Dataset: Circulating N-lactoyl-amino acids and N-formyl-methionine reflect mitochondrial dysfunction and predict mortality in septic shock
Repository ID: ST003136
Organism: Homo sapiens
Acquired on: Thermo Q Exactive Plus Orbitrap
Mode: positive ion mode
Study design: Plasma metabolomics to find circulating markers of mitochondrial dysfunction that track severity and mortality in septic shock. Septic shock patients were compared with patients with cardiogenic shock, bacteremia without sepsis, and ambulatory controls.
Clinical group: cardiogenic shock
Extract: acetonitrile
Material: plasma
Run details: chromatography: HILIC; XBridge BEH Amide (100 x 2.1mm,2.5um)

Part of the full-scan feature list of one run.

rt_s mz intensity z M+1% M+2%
493 114.091 5.2e5 - - -
493 100.076 3.4e5 - - -
493 118.123 3.0e5 1 11 -
493 289.053 2.8e5 - - -
493 359.164 2.7e5 1 14 -
493 148.110 2.5e5 - - -
493 185.069 2.5e5 - - -
493 85.065 1.8e5 - - -
493 142.086 1.4e5 - - -
493 492.114 1.2e5 - - -
493 117.102 1.1e5 - - -
493 190.157 9.7e4 - - -
493 536.078 7.6e4 - - -
493 161.114 7.2e4 - - -
493 82.065 7.1e4 - - -
493 111.092 7.0e4 - - -
493 477.150 6.1e4 - - -
493 439.203 5.8e4 - - -
493 457.141 5.7e4 - - -
493 463.161 5.7e4 - - -
493 144.138 4.9e4 - - -
493 174.088 3.8e4 - - -
493 471.156 3.8e4 - - -
493 505.150 3.8e4 - - -
494 80.050 4.2e5 - - -
494 114.066 3.1e5 - - -
494 311.035 1.8e5 - - -
494 293.218 1.6e5 1 16 -
494 279.203 7.9e4 - - -
494 134.094 7.0e4 - - -
494 315.200 6.3e4 - - -
494 315.069 5.1e4 - - -
494 171.053 4.4e4 - - -
494 267.072 4.4e4 - - -
495 260.197 2.7e5 - - -
495 357.249 1.7e5 - - -
495 273.080 8.8e4 - - -
495 387.030 6.2e4 - - -
495 319.161 4.8e4 - - -
495 124.039 4.7e4 - - -
495 147.123 4.3e4 - - -
495 147.132 3.7e4 - - -
495 507.126 3.6e4 - - -
496 255.145 4.6e5 1 11 -
496 128.954 2.8e5 - - -
496 144.982 2.6e5 - - -
496 179.128 1.8e5 2 25 -
496 514.096 1.3e5 1 28 -
496 231.069 9.8e4 - - -
496 149.120 4.2e4 - - -
496 172.133 4.0e4 - - -
497 116.075 5.7e4 - - -
497 133.103 5.1e4 - - -
497 409.012 4.5e4 - - -
497 367.031 3.8e4 - - -
497 389.013 3.5e4 - - -
500 131.090 5.0e5 - - -
500 157.108 5.7e4 - - -
501 114.092 5.1e5 - - -
501 80.050 3.4e5 - - -
501 175.113 2.8e5 - - -
501 126.091 7.3e4 - - -
501 135.102 4.6e4 - - -
502 114.066 2.7e5 - - -
502 158.922 9.8e4 - - -
502 115.050 7.9e4 - - -
502 154.061 5.1e4 - - -
502 297.041 4.6e4 - - -
502 133.101 4.3e4 - - -
504 88.076 5.3e5 - - -
504 128.954 4.9e5 - - -
504 163.108 9.3e4 - - -
506 116.066 4.2e4 - - -
508 309.166 9.6e4 - - -
509 147.107 7.3e4 - - -
510 87.046 3.8e4 - - -
514 130.123 1.3e5 - - -
514 176.141 1.3e5 - - -
514 197.126 7.9e4 - - -
514 129.139 4.6e4 - - -
515 158.118 5.4e4 - - -
518 164.930 3.7e5 - - -
518 186.912 7.2e4 - - -
518 175.169 4.8e4 - - -
519 128.954 6.5e5 - - -
522 169.058 3.7e4 - - -
527 99.067 8.1e4 - - -
527 87.046 4.7e4 - - -
527 192.050 4.4e4 - - -
528 298.188 2.5e5 1 14 -
530 110.071 2.8e5 - - -
530 142.061 3.7e4 - - -
530 325.161 3.7e4 - - -
533 87.046 4.3e4 - - -
538 128.954 5.8e5 - - -
539 104.071 4.1e5 - - -
539 159.149 1.7e5 1 8 -
539 756.957 3.7e4 - - -
541 130.050 8.0e5 - - -
541 331.054 3.5e5 1 11 -
541 443.986 1.6e5 1 15 -
542 367.991 8.4e5 - - -
542 389.973 4.0e5 - - -
542 317.085 2.1e5 - - -
542 465.968 2.0e5 - - -
542 344.014 1.9e5 - - -
542 214.032 1.7e5 - - -
542 487.950 1.5e5 1 16 -
542 148.061 1.5e5 - - -
542 383.965 1.1e5 1 13 -
542 509.932 6.6e4 - - -
542 712.993 6.1e4 1 39 -
542 471.976 6.1e4 - - -
543 315.065 8.0e4 - - -
546 302.020 1.2e5 - - -
546 368.994 9.4e4 1 23 -
546 363.036 7.4e4 - - -
546 324.002 7.4e4 - - -
546 734.975 5.7e4 - - -
546 708.038 4.2e4 - - -
547 87.046 4.0e4 - - -
553 405.947 1.1e5 - - -
555 235.093 7.9e5 1 9 -
555 365.996 5.3e4 - - -
555 390.976 4.7e4 - - -
556 370.999 3.6e4 - - -
561 315.099 8.7e4 - - -
561 198.037 4.5e4 - - -
561 119.082 4.3e4 - - -
562 89.035 1.2e5 - - -
562 445.969 4.3e4 - - -
562 467.951 4.0e4 - - -
562 178.090 3.5e4 - - -
567 565.927 4.3e4 - - -
567 103.123 3.9e4 - - -
582 257.074 5.3e4 - - -
582 87.046 3.6e4 - - -
588 147.113 1.0e6 - - -
588 284.889 3.5e4 - - -
598 142.948 7.0e5 - - -
609 87.046 3.6e4 - - -
611 147.113 8.0e5 - - -
611 375.099 3.8e4 - - -
613 339.038 9.8e4 - - -
615 234.918 4.0e4 - - -
618 142.948 7.4e5 - - -
621 361.020 5.1e4 - - -
627 147.113 7.1e5 - - -
628 128.954 7.7e5 - - -
634 144.928 2.3e5 - - -
634 168.946 5.4e4 - - -
639 87.046 3.6e4 - - -
640 175.119 1.2e6 - - -
647 242.908 7.9e4 - - -
648 142.939 3.5e4 - - -
652 147.113 7.2e5 - - -
652 142.948 7.0e5 - - -
652 236.899 5.7e4 - - -
653 193.134 4.3e4 - - -
661 147.113 4.9e5 - - -
664 87.046 3.5e4 - - -
665 175.119 9.4e5 - - -
665 142.948 7.3e5 - - -
666 262.907 1.2e5 - - -
669 175.119 9.1e5 - - -
669 88.076 5.2e5 - - -
669 114.066 2.0e5 - - -
669 298.903 5.8e4 - - -
670 142.948 7.2e5 - - -
677 220.926 3.3e5 - - -
685 300.892 9.1e4 - - -
685 340.884 5.6e4 - - -
686 240.990 3.9e4 - - -
687 154.061 4.5e4 - - -
695 142.948 6.9e5 - - -
695 114.066 1.9e5 - - -
704 156.077 4.8e5 - - -
707 142.948 6.6e5 - - -
708 114.066 1.9e5 1 7 -
720 87.046 3.5e4 - - -
728 142.948 5.3e5 - - -
735 156.077 3.7e5 - - -
736 114.066 1.7e5 - - -
736 188.176 5.2e4 - - -
750 368.999 8.3e4 - - -
758 215.016 2.9e5 - - -
766 114.066 1.7e5 - - -
772 87.046 3.6e4 - - -
795 203.053 7.7e4 - - -
795 209.073 4.4e4 - - -
797 198.944 2.1e5 - - -
797 288.196 4.9e4 - - -
802 145.050 4.2e4 - - -
807 347.017 1.8e5 - - -
807 100.039 7.6e4 - - -
809 230.990 3.8e4 - - -
814 210.061 6.1e4 - - -
815 106.069 7.1e4 - - -
817 124.039 6.7e4 - - -
818 214.090 2.7e5 - - -
